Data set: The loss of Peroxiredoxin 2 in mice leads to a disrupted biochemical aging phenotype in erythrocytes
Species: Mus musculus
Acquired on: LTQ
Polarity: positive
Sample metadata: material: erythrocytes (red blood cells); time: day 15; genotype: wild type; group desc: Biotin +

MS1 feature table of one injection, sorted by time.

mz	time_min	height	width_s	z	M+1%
795.2	5.66	1.0e4	4	-	-
495.4	5.66	9.6e3	3	-	-
313.1	5.67	5.8e4	2	-	-
492.1	5.67	2.5e4	2	-	-
779.6	5.67	2.2e4	4	-	-
372.3	5.67	2.1e4	3	-	-
861.8	5.67	1.9e4	7	-	-
342.2	5.67	1.5e4	3	-	-
852.7	5.67	1.4e4	4	-	-
446.4	5.67	1.3e4	8	-	-
333.2	5.67	1.1e4	3	-	-
680.4	5.67	1.0e4	3	-	-
776.4	5.67	1.0e4	5	-	-
805.1	5.68	3.0e4	3	-	-
729.6	5.68	1.4e4	2	-	-
860.5	5.68	1.3e4	8	-	-
882.5	5.68	1.3e4	3	-	-
592.0	5.68	1.2e4	3	-	-
341.2	5.68	1.2e4	2	-	-
657.5	5.68	9.3e3	4	-	-
418.4	5.68	4.3e4	8	-	-
500.4	5.68	1.2e4	4	-	-
772.7	5.69	5.2e4	3	1	55
770.5	5.69	4.8e4	6	-	-
771.6	5.69	4.1e4	6	-	-
676.5	5.69	2.2e4	2	-	-
519.2	5.69	9.4e3	6	-	-
785.5	5.70	2.8e4	8	-	-
751.4	5.70	1.7e4	3	-	-
875.4	5.70	1.1e4	5	-	-
778.4	5.70	1.0e4	5	-	-
798.6	5.70	3.1e4	8	-	-
765.6	5.70	2.9e4	2	-	-
406.4	5.70	1.7e4	6	-	-
913.7	5.70	1.3e4	4	-	-
830.2	5.70	1.2e4	2	-	-
346.1	5.71	4.5e4	2	-	-
481.9	5.71	2.4e4	4	-	-
835.9	5.71	1.9e4	3	-	-
677.6	5.71	1.9e4	2	-	-
751.7	5.71	1.6e4	4	-	-
721.9	5.71	1.4e4	2	-	-
644.3	5.71	1.4e4	3	-	-
862.5	5.71	1.2e4	2	-	-
512.1	5.71	1.1e4	4	-	-
374.6	5.71	1.0e4	4	-	-
806.5	5.72	7.5e4	5	-	-
411.3	5.72	7.1e4	2	-	-
817.4	5.72	3.8e4	3	-	-
801.7	5.72	3.8e4	3	-	-
428.0	5.72	3.7e4	2	1	37
818.3	5.72	3.6e4	7	-	-
826.6	5.72	3.4e4	2	-	-
824.4	5.72	3.4e4	5	1	77
819.4	5.72	3.2e4	3	1	83
383.8	5.72	2.9e4	2	-	-
339.2	5.72	1.4e4	4	-	-
874.7	5.72	1.4e4	4	-	-
775.4	5.72	1.3e4	4	-	-
488.5	5.72	1.1e4	8	-	-
447.1	5.72	1.1e4	4	-	-
906.0	5.72	9.6e3	3	-	-
820.7	5.72	3.5e4	10	-	-
802.5	5.72	3.3e4	3	-	-
633.6	5.72	2.8e4	2	-	-
628.3	5.72	1.8e4	3	-	-
750.6	5.72	1.4e4	6	-	-
730.3	5.72	1.1e4	3	-	-
565.3	5.72	9.7e3	1	-	-
416.7	5.73	3.5e4	2	-	-
816.4	5.73	3.5e4	5	-	-
795.7	5.73	3.0e4	3	-	-
823.7	5.73	2.6e4	8	-	-
797.7	5.73	2.6e4	2	-	-
546.4	5.73	2.3e4	3	-	-
878.5	5.73	1.4e4	5	-	-
341.4	5.73	1.2e4	5	-	-
138.2	5.73	1.1e4	2	-	-
605.5	5.73	9.8e3	3	-	-
384.2	5.74	4.5e4	3	-	-
524.4	5.74	4.4e4	2	-	-
589.7	5.74	3.2e4	2	-	-
501.5	5.74	2.5e4	4	-	-
553.5	5.74	2.3e4	1	-	-
540.3	5.74	2.2e4	2	1	53
385.3	5.74	2.2e4	4	-	-
854.4	5.74	1.8e4	5	1	81
545.5	5.74	1.8e4	3	-	-
412.6	5.74	1.7e4	7	-	-
287.1	5.74	1.3e4	8	-	-
230.1	5.74	1.1e4	5	-	-
510.2	5.74	9.9e3	3	-	-
399.0	5.74	7.2e4	2	1	24
415.4	5.74	3.1e4	2	-	-
496.3	5.74	2.8e4	2	-	-
421.2	5.74	2.7e4	2	-	-
246.1	5.74	2.6e4	2	-	-
815.6	5.74	2.0e4	5	-	-
666.3	5.74	1.5e4	2	-	-
814.5	5.74	1.5e4	14	-	-
145.1	5.74	1.1e4	17	-	-
531.4	5.74	9.4e3	4	-	-
411.9	5.75	7.6e4	4	-	-
426.1	5.75	7.1e4	5	-	-
842.0	5.75	5.9e4	4	-	-
431.3	5.75	5.4e4	2	-	-
827.2	5.75	4.1e4	2	-	-
452.3	5.75	3.9e4	2	-	-
427.2	5.75	3.6e4	4	-	-
322.3	5.75	3.0e4	2	-	-
398.3	5.75	2.8e4	2	-	-
837.3	5.75	2.6e4	4	-	-
368.2	5.75	2.5e4	2	-	-
780.6	5.75	2.3e4	4	-	-
229.2	5.75	2.2e4	11	-	-
407.7	5.75	2.1e4	2	-	-
800.6	5.75	2.1e4	7	-	-
232.1	5.75	1.9e4	4	-	-
383.3	5.75	1.7e4	4	-	-
298.2	5.75	1.6e4	7	-	-
216.1	5.75	1.5e4	13	-	-
388.2	5.75	1.5e4	4	-	-
507.1	5.75	1.3e4	1	-	-
502.2	5.75	1.3e4	8	-	-
286.2	5.75	1.2e4	4	-	-
340.4	5.75	1.2e4	3	-	-
291.3	5.75	1.2e4	6	-	-
381.5	5.75	1.1e4	3	-	-
266.1	5.75	9.6e3	2	-	-
650.3	5.75	9.5e3	4	-	-
408.3	5.76	3.3e4	8	-	-
234.1	5.76	3.0e4	12	-	-
772.0	5.76	1.3e4	5	-	-
228.1	5.76	1.2e4	9	-	-
140.1	5.76	1.1e4	4	-	-
342.2	5.76	1.0e4	3	-	-
360.3	5.76	7.0e4	11	-	-
796.5	5.76	2.1e4	5	-	-
364.2	5.76	2.1e4	3	-	-
268.2	5.76	1.8e4	4	-	-
795.3	5.76	1.8e4	3	-	-
301.2	5.76	1.7e4	6	-	-
365.4	5.76	1.5e4	2	-	-
845.0	5.76	1.5e4	3	-	-
899.9	5.76	1.1e4	2	-	-
649.4	5.76	1.1e4	8	-	-
118.1	5.76	9.6e3	6	-	-
320.2	5.77	2.2e4	4	-	-
190.1	5.77	2.2e4	4	-	-
187.1	5.77	2.1e4	6	-	-
845.6	5.77	1.6e4	3	-	-
132.2	5.77	1.3e4	5	-	-
265.3	5.77	1.1e4	10	-	-
839.1	5.78	5.0e4	4	-	-
410.4	5.78	3.9e4	3	-	-
828.2	5.78	2.5e4	2	-	-
273.2	5.78	2.4e4	4	-	-
297.2	5.78	2.2e4	5	-	-
349.3	5.78	1.8e4	5	-	-
317.6	5.78	1.5e4	5	-	-
319.3	5.78	1.4e4	5	-	-
852.5	5.78	1.2e4	4	-	-
293.2	5.78	1.2e4	6	-	-
105.1	5.78	9.7e3	10	-	-
439.4	5.78	3.4e4	4	-	-
678.5	5.78	2.8e4	3	-	-
212.1	5.78	2.1e4	10	-	-
303.3	5.78	1.4e4	9	-	-
502.7	5.78	1.1e4	3	-	-
148.3	5.79	3.0e4	10	-	-
345.1	5.79	2.1e4	4	-	-
468.3	5.79	1.5e4	3	-	-
481.3	5.79	1.4e4	11	-	-
241.2	5.79	1.4e4	2	-	-
219.1	5.79	1.2e4	8	-	-
847.3	5.79	1.1e4	5	-	-
209.0	5.80	3.5e4	8	-	-
410.2	5.80	2.8e4	3	-	-
232.1	5.80	2.7e4	3	-	-
467.2	5.80	2.6e4	3	-	-
866.9	5.80	1.6e4	5	-	-
912.4	5.80	1.6e4	2	-	-
450.1	5.80	1.4e4	2	-	-
534.4	5.80	1.1e4	6	-	-
894.5	5.80	9.4e3	4	-	-
849.6	5.80	9.2e3	4	-	-
526.1	5.80	3.3e4	2	1	42
194.4	5.80	2.7e4	4	-	-
226.1	5.80	1.1e4	6	-	-
871.4	5.81	3.0e4	4	-	-
853.6	5.81	2.6e4	5	-	-
362.2	5.81	2.5e4	6	-	-
584.0	5.81	1.8e4	4	-	-
176.2	5.81	1.4e4	11	-	-
306.2	5.81	1.1e4	11	-	-
539.2	5.81	1.0e4	3	-	-
233.1	5.81	9.7e3	2	-	-
828.8	5.81	9.3e3	2	-	-
869.0	5.82	7.8e4	4	-	-
869.6	5.82	5.5e4	6	1	75
427.2	5.82	2.5e4	3	-	-
827.0	5.82	2.0e4	2	-	-
346.3	5.82	1.7e4	4	-	-
240.2	5.82	1.6e4	7	-	-
256.2	5.82	1.3e4	3	-	-
264.2	5.82	1.2e4	10	-	-
900.3	5.82	3.6e4	2	-	-
136.2	5.82	2.4e4	9	-	-
844.4	5.82	2.4e4	5	-	-
243.3	5.82	1.2e4	4	-	-
277.3	5.82	1.2e4	3	-	-
890.3	5.82	1.1e4	3	-	-
276.2	5.82	1.0e4	10	-	-
129.1	5.83	4.0e4	15	-	-
168.1	5.83	3.4e4	10	-	-
224.1	5.83	2.7e4	8	-	-
874.4	5.83	1.7e4	6	-	-
314.2	5.83	1.7e4	2	-	-
711.2	5.83	1.7e4	3	1	47
883.1	5.83	1.7e4	6	-	-
254.1	5.83	1.4e4	4	-	-
689.4	5.83	1.2e4	3	-	-
495.7	5.83	1.2e4	4	-	-
222.2	5.83	1.1e4	9	-	-
834.5	5.84	6.9e4	6	-	-
152.1	5.84	4.1e4	15	-	-
172.3	5.84	3.1e4	5	-	-
838.6	5.84	3.0e4	5	-	-
436.0	5.84	2.2e4	6	-	-
822.5	5.84	1.8e4	2	-	-
178.2	5.84	1.7e4	5	-	-
332.2	5.84	1.6e4	8	-	-
538.3	5.84	1.5e4	3	-	-
877.4	5.84	1.5e4	6	-	-
368.3	5.84	1.5e4	5	-	-
290.2	5.84	1.3e4	4	-	-
146.1	5.84	1.3e4	7	-	-
296.2	5.84	1.3e4	11	-	-
143.1	5.84	1.3e4	15	-	-
851.5	5.84	1.3e4	6	-	-
533.3	5.84	1.3e4	9	-	-
269.2	5.84	1.2e4	10	-	-
457.3	5.84	1.1e4	4	-	-
764.5	5.84	1.0e4	2	-	-
774.1	5.84	9.2e3	4	-	-
897.6	5.84	4.7e4	4	-	-
343.3	5.84	2.6e4	6	-	-
188.4	5.84	1.6e4	4	-	-
308.2	5.84	1.5e4	3	-	-
667.4	5.84	1.4e4	4	-	-
919.5	5.84	1.1e4	5	-	-
366.1	5.84	1.1e4	3	-	-
293.2	5.84	1.0e4	9	-	-
405.3	5.84	9.8e3	3	-	-
412.0	5.85	6.0e4	3	-	-
826.7	5.85	4.0e4	4	-	-
425.5	5.85	3.0e4	5	-	-
375.3	5.85	2.9e4	3	-	-
645.5	5.85	2.8e4	2	-	-
427.3	5.85	2.8e4	2	-	-
382.2	5.85	2.2e4	5	-	-
823.2	5.85	2.2e4	4	-	-
374.0	5.85	2.0e4	3	-	-
849.9	5.85	1.8e4	3	-	-
475.4	5.85	1.6e4	4	-	-
459.4	5.85	1.6e4	4	-	-
634.1	5.85	1.5e4	5	-	-
798.9	5.85	1.5e4	3	-	-
914.4	5.85	1.4e4	2	-	-
888.4	5.85	1.2e4	4	-	-
529.5	5.85	1.0e4	5	-	-
347.3	5.85	1.0e4	6	-	-
559.4	5.85	9.9e3	2	-	-
417.4	5.86	7.6e4	3	-	-
807.7	5.86	6.7e4	4	-	-
867.6	5.86	5.7e4	6	-	-
284.3	5.86	5.3e4	2	1	30
418.5	5.86	4.1e4	5	-	-
824.4	5.86	3.9e4	3	-	-
410.6	5.86	3.8e4	3	-	-
477.7	5.86	3.0e4	3	1	32
393.3	5.86	2.9e4	2	-	-
829.0	5.86	2.9e4	2	-	-
870.3	5.86	2.9e4	6	-	-
900.2	5.86	2.8e4	5	1	86
373.4	5.86	2.7e4	3	-	-
650.2	5.86	2.5e4	4	-	-
604.6	5.86	2.3e4	5	-	-
835.4	5.86	2.3e4	4	-	-
453.3	5.86	2.2e4	2	-	-
848.3	5.86	2.0e4	7	-	-
124.1	5.86	1.9e4	10	-	-
379.3	5.86	1.9e4	4	-	-
801.1	5.86	1.9e4	3	-	-
585.6	5.86	1.8e4	2	-	-
859.4	5.86	1.8e4	3	-	-
357.3	5.86	1.8e4	5	-	-
716.5	5.86	1.8e4	3	-	-
722.7	5.86	1.7e4	2	-	-
525.4	5.86	1.7e4	4	-	-
875.7	5.86	1.6e4	4	-	-
556.3	5.86	1.6e4	3	-	-
253.3	5.86	1.6e4	2	-	-
610.0	5.86	1.6e4	4	-	-
885.2	5.86	1.5e4	4	-	-
584.6	5.86	1.5e4	2	-	-
666.1	5.86	1.5e4	3	-	-
675.1	5.86	1.5e4	1	-	-
317.3	5.86	1.5e4	6	-	-
328.0	5.86	1.5e4	3	-	-
672.6	5.86	1.4e4	4	-	-
521.8	5.86	1.4e4	2	-	-
262.1	5.86	1.4e4	3	-	-
271.2	5.86	1.4e4	5	-	-
671.2	5.86	1.2e4	4	-	-
738.8	5.86	1.2e4	4	-	-
905.4	5.86	1.2e4	2	-	-
752.2	5.86	1.1e4	4	-	-
636.4	5.86	1.1e4	4	-	-
238.2	5.86	1.1e4	10	-	-
448.4	5.86	1.1e4	4	-	-
647.9	5.86	9.9e3	4	-	-
745.5	5.86	9.8e3	4	-	-
754.3	5.86	9.7e3	4	-	-
514.4	5.86	9.3e3	6	-	-
454.1	5.86	4.4e4	4	-	-
623.7	5.86	3.9e4	2	-	-
435.3	5.86	3.0e4	2	-	-
217.1	5.86	2.7e4	6	-	-
337.1	5.86	2.6e4	3	-	-
876.4	5.86	2.2e4	8	-	-
554.5	5.86	2.1e4	2	1	40
652.3	5.86	1.9e4	2	-	-
865.7	5.86	1.9e4	4	-	-
215.2	5.86	1.9e4	4	-	-
162.0	5.86	1.6e4	6	-	-
542.3	5.86	1.5e4	7	1	42
480.4	5.86	1.5e4	3	-	-
214.1	5.86	1.5e4	6	-	-
842.2	5.86	1.4e4	4	-	-
515.6	5.86	1.4e4	4	-	-
241.1	5.86	1.2e4	3	-	-
310.2	5.86	1.1e4	3	-	-
553.6	5.86	1.1e4	2	-	-
288.1	5.86	1.0e4	11	-	-
517.3	5.86	1.0e4	3	-	-
612.1	5.86	1.0e4	2	-	-
536.4	5.86	9.8e3	3	-	-
258.2	5.86	9.4e3	10	-	-
606.5	5.86	9.4e3	5	-	-
453.8	5.87	4.3e4	4	-	-
149.0	5.87	4.3e4	15	-	-
510.2	5.87	4.2e4	2	1	29
601.5	5.87	3.1e4	2	-	-
466.3	5.87	2.9e4	2	-	-
579.5	5.87	2.9e4	3	-	-
114.2	5.87	2.7e4	9	-	-
278.3	5.87	2.7e4	5	-	-
471.6	5.87	1.9e4	4	-	-
792.5	5.87	1.8e4	4	-	-
771.5	5.87	1.8e4	6	-	-
157.1	5.87	1.7e4	8	-	-
843.5	5.87	1.6e4	6	-	-
772.4	5.87	1.6e4	6	-	-
259.2	5.87	1.6e4	6	-	-
193.1	5.87	1.5e4	7	-	-
528.4	5.87	1.5e4	4	-	-
192.1	5.87	1.5e4	3	-	-
315.3	5.87	1.4e4	3	-	-
316.1	5.87	1.3e4	3	-	-
846.5	5.87	1.3e4	3	-	-
291.3	5.87	1.0e4	4	-	-
851.9	5.87	1.0e4	4	-	-
400.2	5.87	9.9e3	4	-	-
437.1	5.87	9.5e3	5	-	-
893.6	5.87	9.3e3	3	-	-
394.5	5.88	5.5e4	8	-	-
867.3	5.88	3.8e4	2	-	-
208.2	5.88	3.5e4	9	-	-
882.7	5.88	2.3e4	5	1	44
329.4	5.88	2.3e4	5	-	-
873.5	5.88	1.8e4	4	-	-
856.1	5.88	1.5e4	5	-	-
304.1	5.88	1.4e4	3	-	-
248.2	5.88	1.4e4	7	-	-
236.1	5.88	1.3e4	10	-	-
220.2	5.88	1.2e4	5	-	-
134.2	5.88	1.0e4	7	-	-
846.9	5.88	9.4e3	7	-	-
204.2	5.88	4.8e4	15	-	-
428.1	5.88	3.5e4	3	-	-
557.4	5.88	3.4e4	2	1	35
926.6	5.88	2.8e4	5	-	-
824.1	5.88	2.6e4	6	-	-
422.1	5.88	2.5e4	3	-	-
819.3	5.88	1.9e4	2	-	-
535.5	5.88	1.9e4	2	-	-
626.0	5.88	1.6e4	4	-	-
131.2	5.88	1.6e4	10	-	-
233.1	5.88	1.5e4	9	-	-
